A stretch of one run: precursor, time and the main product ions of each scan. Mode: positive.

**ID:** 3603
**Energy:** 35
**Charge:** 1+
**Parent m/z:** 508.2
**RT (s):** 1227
#mz;Intensity
173.2;0.08
189.2;0.16
191.2;0.49
207.1;0.43
225.2;0.09
418.5;0.07
419.3;0.23
437.0;0.75
454.6;0.15
455.3;0.54
472.3;0.08
473.2;0.14
476.2;0.06
490.0;1.00

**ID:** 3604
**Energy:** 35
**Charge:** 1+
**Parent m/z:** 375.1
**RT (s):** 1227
#mz;Intensity
163.0;0.05
199.1;1.00
241.2;0.16
265.1;0.02
271.2;0.05
286.5;0.02
295.3;0.04
299.2;0.06
329.3;0.07
339.1;0.07
343.3;0.02
356.3;0.04
357.2;0.25
366.4;0.02

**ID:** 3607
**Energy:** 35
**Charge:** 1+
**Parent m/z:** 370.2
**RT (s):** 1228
#mz;Intensity
159.1;0.02
177.2;0.12
207.1;0.01
233.2;0.07
293.0;0.01
317.3;0.02
323.5;0.02
324.2;0.07
325.1;0.22
334.0;0.01
335.2;1.00
351.3;0.04
352.0;0.03
352.7;0.63

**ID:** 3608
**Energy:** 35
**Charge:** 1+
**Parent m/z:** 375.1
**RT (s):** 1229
#mz;Intensity
163.0;0.05
199.1;1.00
241.1;0.16
271.2;0.04
295.3;0.03
299.2;0.05
311.2;0.03
329.2;0.08
339.2;0.08
343.1;0.03
356.3;0.03
357.2;0.25
365.3;0.02
366.3;0.03

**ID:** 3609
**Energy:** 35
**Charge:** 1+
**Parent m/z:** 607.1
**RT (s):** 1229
#mz;Intensity
255.1;1.00
431.2;0.12
588.1;0.01
589.3;0.01

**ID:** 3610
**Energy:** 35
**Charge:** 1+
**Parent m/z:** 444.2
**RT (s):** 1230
#mz;Intensity
243.3;0.05
265.1;0.54
272.9;0.09
308.4;0.08
309.1;0.26
365.8;0.04
384.1;0.05
397.8;0.04
398.8;0.11
399.8;0.04
425.8;0.24
426.7;1.00
427.9;0.10
434.9;0.08

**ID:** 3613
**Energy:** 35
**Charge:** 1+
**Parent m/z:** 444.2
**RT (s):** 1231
#mz;Intensity
243.2;0.06
264.3;0.06
265.1;0.33
272.9;0.10
309.1;0.15
381.2;0.06
398.1;0.07
398.9;0.11
400.2;0.05
412.2;0.07
425.6;0.15
426.7;1.00
428.2;0.05
435.2;0.08

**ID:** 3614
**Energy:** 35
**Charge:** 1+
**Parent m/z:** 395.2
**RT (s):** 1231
#mz;Intensity
129.0;0.11
146.0;0.44
147.1;0.12
224.0;0.22
249.0;1.00
289.2;0.33
349.3;0.15
350.2;0.16
351.2;0.25
359.1;0.27
363.2;0.36
376.6;0.57
377.3;0.52
386.0;0.13

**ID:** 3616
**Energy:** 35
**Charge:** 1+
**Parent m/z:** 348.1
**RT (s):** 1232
#mz;Intensity
144.2;0.02
191.1;0.02
193.2;0.02
207.2;0.01
243.0;1.00
260.2;0.03
260.9;0.05
285.1;0.03
302.1;0.02
303.1;0.03
316.2;0.03
329.4;0.02
330.2;0.06
338.8;0.02

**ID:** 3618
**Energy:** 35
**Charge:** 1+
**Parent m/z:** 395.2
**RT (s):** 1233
#mz;Intensity
129.0;0.16
146.1;0.06
231.0;0.08
249.0;1.00
266.9;0.03
289.2;0.11
341.0;0.08
349.2;0.05
350.2;0.04
351.3;0.03
358.9;0.26
363.1;0.04
375.2;0.02
376.8;0.51

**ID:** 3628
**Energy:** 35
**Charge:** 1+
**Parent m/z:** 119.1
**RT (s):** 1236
#mz;Intensity
60.0;0.03
63.0;1.00
69.1;0.02
73.0;0.24
75.0;0.10
77.0;0.02
90.1;0.11
91.0;0.09
98.5;0.06
101.1;0.22
102.0;0.50
107.4;0.05
110.1;0.02
118.9;0.02

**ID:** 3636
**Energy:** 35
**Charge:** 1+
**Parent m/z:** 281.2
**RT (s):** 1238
#mz;Intensity
119.1;1.00
134.2;0.02
263.2;0.02
272.2;0.02

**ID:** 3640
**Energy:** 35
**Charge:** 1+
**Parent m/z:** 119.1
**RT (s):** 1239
#mz;Intensity
63.0;1.00
68.8;0.03
72.2;0.05
73.1;0.33
75.1;0.09
76.0;0.03
90.0;0.10
91.1;0.11
98.5;0.11
100.9;0.24
102.0;0.47
107.4;0.04
109.9;0.05
119.0;0.02

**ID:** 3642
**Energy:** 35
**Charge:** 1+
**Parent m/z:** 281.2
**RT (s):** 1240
#mz;Intensity
87.1;0.01
119.0;1.00
134.1;0.02
167.2;0.01
236.2;0.02
262.1;0.01
263.2;0.04
272.2;0.03

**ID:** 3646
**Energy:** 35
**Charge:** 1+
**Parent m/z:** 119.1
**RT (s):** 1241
#mz;Intensity
60.0;0.05
63.0;1.00
69.1;0.04
72.1;0.07
73.1;0.38
75.0;0.14
90.0;0.12
91.0;0.14
98.5;0.14
101.0;0.43
102.0;0.69
107.2;0.12
110.0;0.08
119.2;0.03

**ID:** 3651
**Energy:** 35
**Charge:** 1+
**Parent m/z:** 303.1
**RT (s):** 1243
#mz;Intensity
141.1;0.17
185.1;0.13
215.1;0.07
239.1;0.08
243.2;0.09
257.2;0.24
258.2;0.08
259.3;0.10
261.3;0.12
267.2;0.08
285.3;1.00
286.5;0.07
294.0;0.19
294.7;0.09

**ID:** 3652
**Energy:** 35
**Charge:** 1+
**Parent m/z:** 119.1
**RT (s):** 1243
#mz;Intensity
60.0;0.14
63.0;0.73
69.0;0.18
73.1;0.66
75.0;0.22
90.0;0.20
91.0;0.23
98.4;0.38
101.0;0.53
102.0;1.00
107.3;0.25
109.4;0.07
110.1;0.21
119.0;0.15

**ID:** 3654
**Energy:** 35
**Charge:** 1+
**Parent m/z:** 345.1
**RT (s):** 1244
#mz;Intensity
122.1;0.01
140.1;0.10
141.2;0.02
204.1;0.07
206.1;1.00
207.1;0.23
313.2;0.12
314.3;0.07
326.4;0.01
327.3;0.03
328.2;0.02
331.3;0.01

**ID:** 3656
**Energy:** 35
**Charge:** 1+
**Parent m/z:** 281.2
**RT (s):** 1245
#mz;Intensity
119.1;0.69
223.0;0.18
225.2;0.11
235.1;0.18
236.2;0.39
239.3;0.23
245.2;0.22
252.2;0.18
253.3;0.10
263.2;1.00
264.3;0.12
265.2;0.40
266.2;0.16
272.2;0.36

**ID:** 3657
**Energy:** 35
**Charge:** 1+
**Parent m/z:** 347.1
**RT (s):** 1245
#mz;Intensity
123.2;0.01
140.1;0.02
141.1;0.10
204.1;0.01
205.2;0.07
206.2;0.21
207.1;1.00
208.1;0.06
301.2;0.01
314.2;0.04
315.3;0.13
328.3;0.01
329.2;0.04
333.2;0.01

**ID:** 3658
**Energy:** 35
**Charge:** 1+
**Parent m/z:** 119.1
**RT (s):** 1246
#mz;Intensity
60.0;0.10
63.0;0.30
69.1;0.13
73.0;0.68
75.0;0.22
90.0;0.19
91.0;0.26
98.4;0.20
99.1;0.07
101.0;0.57
102.0;1.00
107.3;0.19
109.9;0.30
118.9;0.07

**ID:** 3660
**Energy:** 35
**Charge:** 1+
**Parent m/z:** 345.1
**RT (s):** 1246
#mz;Intensity
122.1;0.01
140.0;0.10
141.1;0.02
174.2;0.01
204.1;0.07
206.1;1.00
207.1;0.22
313.2;0.12
314.3;0.06
327.3;0.04
328.2;0.02
331.2;0.01

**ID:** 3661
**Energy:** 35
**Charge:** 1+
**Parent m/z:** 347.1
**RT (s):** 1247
#mz;Intensity
123.1;0.01
140.2;0.02
141.1;0.09
205.2;0.06
206.2;0.19
207.1;1.00
208.2;0.06
301.2;0.01
314.1;0.03
315.2;0.13
328.2;0.01
329.2;0.05
333.2;0.02

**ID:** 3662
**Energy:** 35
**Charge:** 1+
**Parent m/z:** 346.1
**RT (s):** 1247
#mz;Intensity
122.1;0.01
140.1;0.11
141.2;0.06
174.2;0.01
204.1;0.06
206.1;1.00
207.1;0.69
300.1;0.01
301.2;0.01
313.2;0.04
314.2;0.18
327.1;0.02
328.2;0.05
332.2;0.02

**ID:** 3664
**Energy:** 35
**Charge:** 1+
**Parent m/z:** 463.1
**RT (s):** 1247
#mz;Intensity
287.1;0.04
301.1;1.00
401.4;0.02
417.2;0.02
418.3;0.04
419.3;0.07
427.2;0.01
444.6;0.02
445.2;0.07
453.9;0.02

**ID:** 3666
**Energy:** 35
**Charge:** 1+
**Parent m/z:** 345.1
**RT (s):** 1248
#mz;Intensity
122.1;0.01
140.1;0.10
141.1;0.01
204.1;0.06
206.1;1.00
207.2;0.19
301.2;0.02
313.2;0.11
314.2;0.06
327.3;0.04
328.2;0.02
331.2;0.01

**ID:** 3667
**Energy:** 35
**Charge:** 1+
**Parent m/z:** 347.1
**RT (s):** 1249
#mz;Intensity
123.1;0.01
140.2;0.02
141.1;0.10
175.1;0.01
204.2;0.01
205.2;0.06
206.2;0.20
207.1;1.00
208.2;0.06
301.3;0.01
314.2;0.05
315.2;0.12
328.3;0.02
329.3;0.05

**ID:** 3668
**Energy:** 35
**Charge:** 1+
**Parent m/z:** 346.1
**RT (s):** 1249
#mz;Intensity
122.2;0.01
140.1;0.11
141.1;0.06
204.1;0.05
206.1;1.00
207.1;0.69
300.2;0.01
301.2;0.04
302.3;0.02
313.3;0.08
314.2;0.15
327.2;0.02
328.3;0.06
332.3;0.02

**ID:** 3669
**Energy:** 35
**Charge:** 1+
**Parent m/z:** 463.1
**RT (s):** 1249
#mz;Intensity
197.1;0.02
287.3;0.03
301.2;1.00
399.2;0.01
400.4;0.02
401.2;0.04
417.0;0.03
418.2;0.05
419.2;0.11
427.3;0.03
431.1;0.03
444.3;0.03
445.3;0.12
454.0;0.04

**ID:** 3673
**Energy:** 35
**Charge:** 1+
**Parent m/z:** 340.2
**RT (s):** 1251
#mz;Intensity
104.9;0.04
127.0;0.04
231.0;0.34
248.5;0.04
249.2;0.12
266.2;0.01
287.0;0.21
304.9;1.00
306.2;0.02
316.1;0.01
321.5;0.02
322.3;0.04

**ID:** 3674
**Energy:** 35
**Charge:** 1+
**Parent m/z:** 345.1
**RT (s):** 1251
#mz;Intensity
122.1;0.02
140.1;0.10
204.3;0.06
206.1;1.00
227.0;0.02
259.3;0.04
271.2;0.03
283.3;0.02
284.2;0.02
301.2;0.60
313.1;0.13
327.1;0.16
329.1;0.02
331.0;0.02

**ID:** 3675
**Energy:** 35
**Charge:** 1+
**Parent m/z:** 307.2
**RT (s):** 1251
#mz;Intensity
109.2;0.30
127.0;0.17
144.2;0.04
145.1;0.58
261.2;0.10
263.2;0.04
271.2;0.04
274.2;0.08
275.2;0.49
289.1;1.00
291.6;0.04
292.4;0.04
294.8;0.06
298.4;0.04

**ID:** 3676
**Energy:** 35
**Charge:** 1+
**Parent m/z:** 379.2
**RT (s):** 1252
#mz;Intensity
129.1;0.06
147.1;0.04
171.0;0.06
189.1;0.06
212.9;0.03
215.0;0.03
269.2;0.03
287.1;0.05
305.1;1.00
335.1;0.03
347.1;0.05
351.1;0.05
360.5;0.05
361.2;0.14

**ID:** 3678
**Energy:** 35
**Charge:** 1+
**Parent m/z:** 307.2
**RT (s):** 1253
#mz;Intensity
109.1;0.37
127.1;0.23
145.0;1.00
242.9;0.02
261.1;0.03
263.1;0.01
265.2;0.02
274.2;0.10
275.2;0.09
286.0;0.02
287.0;0.04
288.2;0.06
289.2;0.17
290.2;0.01

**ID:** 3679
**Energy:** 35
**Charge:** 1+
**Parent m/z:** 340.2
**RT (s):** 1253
#mz;Intensity
105.1;0.04
127.1;0.04
231.1;0.32
248.4;0.03
249.0;0.13
266.1;0.01
287.1;0.19
304.9;1.00
306.2;0.03
316.2;0.03
322.3;0.01

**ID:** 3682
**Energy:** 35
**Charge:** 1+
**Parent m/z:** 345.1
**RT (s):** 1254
#mz;Intensity
140.0;0.03
204.2;0.02
206.2;0.27
227.0;0.03
241.1;0.01
259.2;0.07
271.1;0.04
283.2;0.04
284.3;0.01
301.2;1.00
313.1;0.05
326.6;0.02
327.3;0.10

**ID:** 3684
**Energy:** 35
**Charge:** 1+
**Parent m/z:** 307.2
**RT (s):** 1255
#mz;Intensity
109.1;0.39
127.1;0.23
145.0;1.00
203.1;0.01
233.3;0.01
243.2;0.01
261.2;0.01
274.2;0.04
275.2;0.04
287.1;0.01
288.2;0.02
289.2;0.09
290.2;0.01

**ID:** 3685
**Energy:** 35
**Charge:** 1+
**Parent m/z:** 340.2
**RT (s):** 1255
#mz;Intensity
105.1;0.04
127.1;0.05
231.0;0.33
249.0;0.15
266.1;0.01
287.2;0.19
304.9;1.00
306.3;0.02
316.2;0.04
322.3;0.02

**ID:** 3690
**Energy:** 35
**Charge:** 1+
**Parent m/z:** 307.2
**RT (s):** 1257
#mz;Intensity
109.1;0.37
127.2;0.23
145.0;1.00
174.2;0.01
175.1;0.02
233.4;0.01
261.1;0.02
263.4;0.01
274.1;0.03
275.2;0.03
287.2;0.01
288.3;0.03
289.2;0.11
290.1;0.01

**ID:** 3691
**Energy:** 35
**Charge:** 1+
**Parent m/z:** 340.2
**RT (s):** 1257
#mz;Intensity
105.0;0.04
127.1;0.05
231.1;0.37
248.3;0.02
249.1;0.13
266.2;0.02
287.1;0.24
304.4;0.14
305.0;1.00
316.2;0.05

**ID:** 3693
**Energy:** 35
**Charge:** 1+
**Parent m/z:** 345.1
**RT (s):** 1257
#mz;Intensity
140.2;0.05
204.2;0.02
206.1;0.41
227.1;0.03
241.1;0.01
259.1;0.07
271.2;0.05
283.1;0.02
301.2;1.00
313.3;0.06
327.1;0.05

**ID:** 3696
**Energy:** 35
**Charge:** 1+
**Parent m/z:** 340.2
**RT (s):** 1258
#mz;Intensity
105.1;0.04
127.0;0.04
231.0;0.30
232.2;0.01
248.9;0.13
266.1;0.02
287.1;0.18
304.9;1.00
306.0;0.05

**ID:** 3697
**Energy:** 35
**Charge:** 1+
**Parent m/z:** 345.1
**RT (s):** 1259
#mz;Intensity
140.0;0.05
204.2;0.02
206.1;0.42
227.2;0.03
241.2;0.01
259.2;0.07
271.1;0.05
283.2;0.02
301.2;1.00
313.3;0.07
327.2;0.03

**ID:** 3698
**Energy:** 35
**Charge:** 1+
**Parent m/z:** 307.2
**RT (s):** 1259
#mz;Intensity
109.2;0.47
127.0;0.27
145.0;1.00
247.2;0.07
257.3;0.07
261.3;0.13
265.3;0.06
267.2;0.06
275.3;0.25
288.6;0.12
289.3;1.00
291.6;0.06
292.4;0.06
298.1;0.08

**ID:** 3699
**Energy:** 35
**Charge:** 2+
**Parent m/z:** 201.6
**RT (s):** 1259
#mz;Intensity
181.2;1.00
183.2;0.01
189.9;0.55
198.5;0.01

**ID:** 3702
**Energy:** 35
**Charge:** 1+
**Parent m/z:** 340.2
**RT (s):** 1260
#mz;Intensity
105.0;0.04
127.1;0.04
231.0;0.29
232.0;0.02
248.9;0.14
266.1;0.02
287.0;0.19
288.1;0.01
304.9;1.00
306.0;0.07

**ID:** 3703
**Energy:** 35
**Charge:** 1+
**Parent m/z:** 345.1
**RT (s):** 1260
#mz;Intensity
140.1;0.05
204.2;0.03
206.1;0.54
227.1;0.02
259.2;0.06
271.1;0.05
283.3;0.01
301.2;1.00
313.2;0.08
327.2;0.03

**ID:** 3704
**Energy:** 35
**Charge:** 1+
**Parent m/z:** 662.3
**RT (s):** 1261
#mz;Intensity
319.2;0.16
392.1;0.17
465.9;0.27
487.3;0.56
500.1;0.16
523.3;0.21
600.4;0.29
617.3;0.40
618.4;0.70
629.6;0.71
630.2;0.67
644.3;1.00
645.3;0.53
645.9;0.35

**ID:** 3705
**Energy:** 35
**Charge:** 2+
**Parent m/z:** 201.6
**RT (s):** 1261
#mz;Intensity
181.1;1.00
183.1;0.02
185.3;0.02
189.9;0.91
194.1;0.02
198.7;0.02
201.4;0.01

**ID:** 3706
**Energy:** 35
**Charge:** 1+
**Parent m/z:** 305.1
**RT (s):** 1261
#mz;Intensity
127.1;0.42
173.0;0.19
174.1;0.15
202.0;0.10
230.4;0.11
231.0;0.69
233.2;0.81
235.2;0.11
254.2;0.09
262.2;0.10
268.2;0.10
283.2;0.10
287.0;1.00
296.1;0.31

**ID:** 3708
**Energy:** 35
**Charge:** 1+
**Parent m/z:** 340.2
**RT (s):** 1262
#mz;Intensity
104.9;0.03
127.0;0.04
231.0;0.31
232.1;0.01
248.9;0.14
266.1;0.02
287.1;0.19
288.1;0.01
304.9;1.00
306.0;0.06

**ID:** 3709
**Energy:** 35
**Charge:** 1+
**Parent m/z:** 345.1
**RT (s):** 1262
#mz;Intensity
140.1;0.04
204.2;0.03
206.1;0.43
227.0;0.02
241.2;0.01
259.2;0.06
271.1;0.04
283.2;0.02
301.2;1.00
313.2;0.05
327.4;0.02

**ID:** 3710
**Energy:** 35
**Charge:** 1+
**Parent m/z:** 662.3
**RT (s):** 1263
#mz;Intensity
384.3;0.09
426.2;0.11
500.1;0.13
523.3;0.78
524.4;0.22
570.3;0.12
600.6;0.18
602.2;0.09
617.5;0.17
618.3;0.22
630.3;0.84
643.8;0.17
644.6;0.52
645.5;1.00

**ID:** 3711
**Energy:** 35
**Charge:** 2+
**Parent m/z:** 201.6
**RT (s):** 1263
#mz;Intensity
181.1;1.00
183.1;0.01
185.3;0.02
189.8;0.82
194.2;0.02
198.3;0.01
201.5;0.02

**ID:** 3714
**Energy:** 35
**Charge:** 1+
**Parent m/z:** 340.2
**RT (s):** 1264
#mz;Intensity
105.1;0.04
127.1;0.04
231.0;0.28
248.4;0.03
249.1;0.09
266.2;0.02
287.1;0.20
288.2;0.01
304.9;1.00
305.9;0.04
321.1;0.03

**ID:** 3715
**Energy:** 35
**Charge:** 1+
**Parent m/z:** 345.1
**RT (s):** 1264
#mz;Intensity
140.0;0.05
204.2;0.03
206.1;0.47
227.2;0.03
241.3;0.01
259.1;0.10
271.1;0.05
283.2;0.02
301.2;1.00
313.2;0.07
327.1;0.03
336.0;0.01

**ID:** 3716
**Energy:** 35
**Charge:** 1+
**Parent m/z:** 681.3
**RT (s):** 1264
#mz;Intensity
259.3;0.05
301.2;0.13
313.2;0.02
319.2;0.21
337.2;0.23
344.9;0.03
630.3;0.01
631.1;0.15
644.7;0.09
645.4;0.49
648.7;0.03
649.4;0.06
662.7;0.13
663.3;1.00

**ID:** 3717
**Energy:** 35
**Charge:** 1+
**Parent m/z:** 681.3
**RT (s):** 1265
#mz;Intensity
259.2;0.05
301.2;0.16
302.3;0.06
319.2;0.24
320.3;0.10
337.1;0.25
338.2;0.13
631.1;0.08
632.2;0.10
645.3;0.32
646.3;0.50
650.3;0.05
663.3;0.63
664.3;1.00

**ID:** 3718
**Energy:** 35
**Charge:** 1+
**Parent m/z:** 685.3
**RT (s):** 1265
#mz;Intensity
302.3;0.03
303.2;0.11
320.2;0.06
321.2;0.15
338.2;0.07
339.1;0.17
634.1;0.07
635.2;0.10
648.2;0.28
649.2;0.50
652.4;0.05
653.3;0.06
666.3;0.59
667.3;1.00

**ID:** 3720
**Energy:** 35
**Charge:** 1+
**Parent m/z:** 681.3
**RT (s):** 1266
#mz;Intensity
259.2;0.02
301.2;0.11
313.2;0.02
319.2;0.14
320.2;0.01
337.1;0.17
338.2;0.01
345.2;0.02
631.0;0.12
645.1;0.55
646.2;0.06
649.3;0.03
663.2;1.00
664.3;0.10

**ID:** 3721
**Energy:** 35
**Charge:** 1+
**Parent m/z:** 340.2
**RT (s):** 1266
#mz;Intensity
105.0;0.04
127.1;0.05
231.0;0.37
248.3;0.03
249.0;0.15
266.1;0.02
287.1;0.24
304.3;0.13
305.0;1.00
316.1;0.04
322.1;0.03
331.0;0.01

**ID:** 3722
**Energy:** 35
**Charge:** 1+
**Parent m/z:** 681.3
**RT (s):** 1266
#mz;Intensity
301.2;0.18
302.2;0.06
319.2;0.27
320.2;0.10
337.2;0.28
338.3;0.09
631.2;0.10
632.2;0.12
645.1;0.48
646.3;0.51
649.1;0.07
650.3;0.08
663.3;1.00
664.3;0.88

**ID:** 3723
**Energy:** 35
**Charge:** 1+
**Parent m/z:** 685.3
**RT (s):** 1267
#mz;Intensity
303.2;0.14
320.2;0.08
321.3;0.21
338.1;0.07
339.2;0.22
634.2;0.12
635.2;0.10
648.2;0.46
649.2;0.55
652.1;0.07
653.2;0.10
665.6;0.09
666.3;0.81
667.3;1.00

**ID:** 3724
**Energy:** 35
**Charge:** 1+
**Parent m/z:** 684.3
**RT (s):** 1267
#mz;Intensity
302.3;0.09
303.3;0.08
320.2;0.12
321.2;0.11
338.2;0.14
339.2;0.12
633.1;0.06
634.1;0.13
647.4;0.36
648.3;0.45
652.1;0.10
664.7;0.06
665.5;0.67
666.3;1.00

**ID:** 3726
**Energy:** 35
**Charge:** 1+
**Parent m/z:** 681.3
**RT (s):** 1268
#mz;Intensity
259.3;0.03
301.2;0.10
313.2;0.02
319.2;0.18
337.1;0.19
338.2;0.02
345.1;0.03
631.1;0.11
645.2;0.61
646.3;0.07
649.3;0.03
650.4;0.02
663.2;1.00
664.3;0.18

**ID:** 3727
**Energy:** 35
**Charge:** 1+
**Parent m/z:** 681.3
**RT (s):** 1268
#mz;Intensity
301.2;0.13
302.2;0.05
319.2;0.24
320.3;0.13
337.1;0.20
338.2;0.15
631.0;0.05
632.2;0.14
645.1;0.25
646.2;0.59
649.3;0.06
650.1;0.11
663.4;0.61
664.3;1.00

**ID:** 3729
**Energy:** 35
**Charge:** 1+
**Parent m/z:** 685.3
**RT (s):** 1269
#mz;Intensity
303.1;0.10
321.2;0.14
338.2;0.03
339.3;0.19
527.3;0.04
634.5;0.05
635.1;0.12
648.0;0.05
648.6;0.13
649.3;0.46
652.4;0.04
653.2;0.11
666.5;0.29
667.3;1.00

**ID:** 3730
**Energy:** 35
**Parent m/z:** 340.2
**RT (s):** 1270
#mz;Intensity
105.0;0.04
127.1;0.03
179.1;0.06
231.0;0.32
248.5;0.05
249.2;0.25
252.0;0.02
287.0;0.19
295.1;0.02
304.9;1.00
316.2;0.34
321.3;0.02
322.3;0.09
331.1;0.07

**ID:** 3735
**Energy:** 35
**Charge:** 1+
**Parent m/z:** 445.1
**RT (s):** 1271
#mz;Intensity
145.1;0.08
177.0;0.98
268.9;0.56
335.1;0.20
353.2;1.00
385.3;0.02
399.1;0.02
401.3;0.07
409.2;0.05
413.2;0.03
426.4;0.18
427.1;0.70
428.6;0.02
436.2;0.03

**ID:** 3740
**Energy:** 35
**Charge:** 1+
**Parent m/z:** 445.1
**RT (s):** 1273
#mz;Intensity
145.1;0.05
177.1;0.95
268.9;0.52
283.2;0.03
335.2;0.21
353.1;1.00
381.0;0.04
399.1;0.04
401.2;0.09
409.3;0.04
413.3;0.03
426.5;0.26
427.2;0.64
428.4;0.02

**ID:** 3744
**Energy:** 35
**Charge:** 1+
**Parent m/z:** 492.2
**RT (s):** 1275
#mz;Intensity
175.2;1.00
191.3;0.19
207.2;0.20
209.3;0.23
298.9;0.12
331.2;0.44
421.2;0.13
439.1;0.23
447.2;0.12
456.6;0.17
457.3;0.48
473.2;0.15
474.1;0.58
474.9;0.36

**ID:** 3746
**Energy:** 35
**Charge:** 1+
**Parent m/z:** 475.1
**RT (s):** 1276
#mz;Intensity
175.2;0.27
191.2;0.20
207.1;1.00
227.2;0.07
298.8;0.24
383.1;0.40
389.4;0.06
421.3;0.07
429.2;0.21
431.2;0.39
439.3;0.13
443.2;0.08
456.5;0.27
457.3;0.48

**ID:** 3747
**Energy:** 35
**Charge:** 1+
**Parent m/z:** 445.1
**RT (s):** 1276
#mz;Intensity
177.0;0.55
268.9;0.43
283.1;0.09
335.0;0.10
353.1;0.62
359.3;0.05
384.9;0.04
399.2;0.11
401.2;0.21
408.6;0.05
409.3;0.07
427.1;1.00
429.0;0.05
435.8;0.09

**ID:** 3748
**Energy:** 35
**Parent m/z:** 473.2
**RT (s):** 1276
#mz;Intensity
137.1;0.23
205.1;0.15
207.1;0.74
225.2;0.26
231.1;0.12
249.0;0.16
269.1;0.10
394.3;0.17
413.2;0.13
427.1;0.13
429.2;0.42
436.9;0.11
454.6;1.00
455.3;0.61

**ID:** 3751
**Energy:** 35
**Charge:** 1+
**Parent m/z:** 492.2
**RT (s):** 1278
#mz;Intensity
173.1;0.23
175.2;0.53
191.1;0.66
207.1;0.24
209.2;0.46
227.2;0.39
249.1;0.13
298.7;0.19
421.3;0.15
439.2;0.26
447.2;0.29
457.1;0.67
473.4;0.27
474.4;1.00

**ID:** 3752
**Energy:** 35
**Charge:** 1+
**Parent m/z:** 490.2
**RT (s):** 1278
#mz;Intensity
207.1;0.28
427.2;0.22
444.0;0.21
445.2;0.60
446.3;0.71
454.3;0.21
458.2;0.45
467.1;0.21
471.4;0.42
472.3;1.00
473.0;0.71
474.0;0.17
480.5;0.22
481.5;0.32

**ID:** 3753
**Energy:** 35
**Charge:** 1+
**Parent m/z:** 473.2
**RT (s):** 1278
#mz;Intensity
175.1;0.26
191.2;0.31
207.1;0.14
208.1;0.15
226.2;0.16
388.7;0.12
407.5;0.12
428.3;0.14
429.2;0.15
430.4;0.21
442.2;0.26
456.2;1.00
457.2;0.16
465.0;0.23

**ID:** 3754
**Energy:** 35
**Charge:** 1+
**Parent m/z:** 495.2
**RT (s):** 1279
#mz;Intensity
245.2;0.02
247.3;0.02
271.2;0.02
289.2;0.07
343.1;0.01
355.2;0.01
391.4;0.02
409.4;0.09
433.4;0.04
451.3;1.00
477.3;0.02

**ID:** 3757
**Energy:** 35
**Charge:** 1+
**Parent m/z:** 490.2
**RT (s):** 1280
#mz;Intensity
411.6;0.11
427.2;0.11
430.2;0.11
444.4;0.12
445.2;0.11
446.2;0.36
454.3;0.11
456.4;0.12
458.3;0.17
467.0;0.11
471.4;0.22
472.2;1.00
473.2;0.57
481.4;0.17

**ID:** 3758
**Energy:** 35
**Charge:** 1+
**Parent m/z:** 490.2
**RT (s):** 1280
#mz;Intensity
175.2;0.11
191.1;0.32
209.2;0.98
227.1;1.00
395.3;0.11
420.8;0.09
421.4;0.26
439.0;0.45
447.3;0.20
457.0;0.97
460.3;0.12
473.2;0.14
474.3;0.49
475.0;0.39

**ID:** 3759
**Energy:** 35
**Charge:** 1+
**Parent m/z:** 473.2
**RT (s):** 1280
#mz;Intensity
207.1;0.26
208.1;0.44
266.1;0.25
294.3;0.24
312.3;0.32
428.1;0.37
429.2;0.35
430.1;0.96
431.3;0.28
442.2;0.42
455.7;0.61
456.4;1.00
457.6;0.28
464.6;0.57

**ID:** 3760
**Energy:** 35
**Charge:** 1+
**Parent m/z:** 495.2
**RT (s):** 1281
#mz;Intensity
245.2;0.02
247.2;0.02
271.1;0.01
289.2;0.08
391.4;0.01
409.3;0.10
433.3;0.04
451.3;1.00
463.2;0.01
476.3;0.02
477.2;0.03

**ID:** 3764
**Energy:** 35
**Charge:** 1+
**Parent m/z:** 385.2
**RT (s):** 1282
#mz;Intensity
137.1;0.01
205.2;0.02
223.2;1.00
310.9;0.02
367.2;0.01

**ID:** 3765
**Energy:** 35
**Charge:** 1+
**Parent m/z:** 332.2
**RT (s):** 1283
#mz;Intensity
122.0;0.12
131.2;0.01
133.1;0.13
147.2;0.03
151.2;0.02
175.1;0.07
193.1;0.37
211.1;0.41
286.2;0.02
296.3;0.06
297.2;0.06
314.4;0.84
315.1;1.00

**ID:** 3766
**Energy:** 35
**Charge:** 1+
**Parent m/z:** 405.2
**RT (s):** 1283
#mz;Intensity
135.1;0.02
217.3;0.01
253.2;0.01
323.2;0.05
325.1;0.02
333.3;0.02
341.2;0.03
343.3;0.02
351.1;0.10
361.2;0.02
368.6;0.04
369.2;0.31
387.2;1.00
388.1;0.02

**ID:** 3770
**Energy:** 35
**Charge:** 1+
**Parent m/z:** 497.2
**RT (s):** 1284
#mz;Intensity
227.2;0.02
245.2;0.03
249.2;0.02
271.2;0.03
287.2;0.01
289.1;0.12
393.4;0.02
411.3;0.14
435.3;0.06
453.3;1.00
479.3;0.06

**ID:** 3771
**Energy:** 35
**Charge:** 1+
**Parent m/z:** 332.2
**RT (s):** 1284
#mz;Intensity
122.1;0.14
131.1;0.01
133.2;0.12
147.2;0.03
151.1;0.03
175.2;0.07
193.2;0.37
211.1;0.45
250.1;0.01
286.2;0.02
296.2;0.06
297.1;0.08
314.3;0.83
315.1;1.00

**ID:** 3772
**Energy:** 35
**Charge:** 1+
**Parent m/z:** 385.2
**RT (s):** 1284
#mz;Intensity
137.1;0.01
205.2;0.02
223.2;1.00
311.0;0.06
312.0;0.03

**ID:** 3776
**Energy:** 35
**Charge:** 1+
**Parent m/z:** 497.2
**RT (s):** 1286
#mz;Intensity
227.2;0.01
243.2;0.01
245.2;0.02
249.2;0.02
271.1;0.03
287.2;0.01
289.2;0.12
393.3;0.01
411.4;0.14
435.2;0.06
453.3;1.00
479.3;0.06

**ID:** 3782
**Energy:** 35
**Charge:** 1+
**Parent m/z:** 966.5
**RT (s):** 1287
#mz;Intensity
353.4;0.99
799.4;1.00
948.6;0.82

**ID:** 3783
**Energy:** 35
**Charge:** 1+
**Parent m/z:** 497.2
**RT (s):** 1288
#mz;Intensity
227.1;0.01
245.1;0.03
249.3;0.02
271.2;0.03
287.2;0.01
289.2;0.12
411.3;0.14
435.3;0.06
453.3;1.00
479.3;0.06

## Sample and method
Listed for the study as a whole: Medicago truncatula, blank sample
Mass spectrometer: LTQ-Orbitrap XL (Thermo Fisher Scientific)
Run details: cultivar: Jemalong A17; organism: Medicago truncatula; treatment: 15N-labeled; tissue: shoot
Project: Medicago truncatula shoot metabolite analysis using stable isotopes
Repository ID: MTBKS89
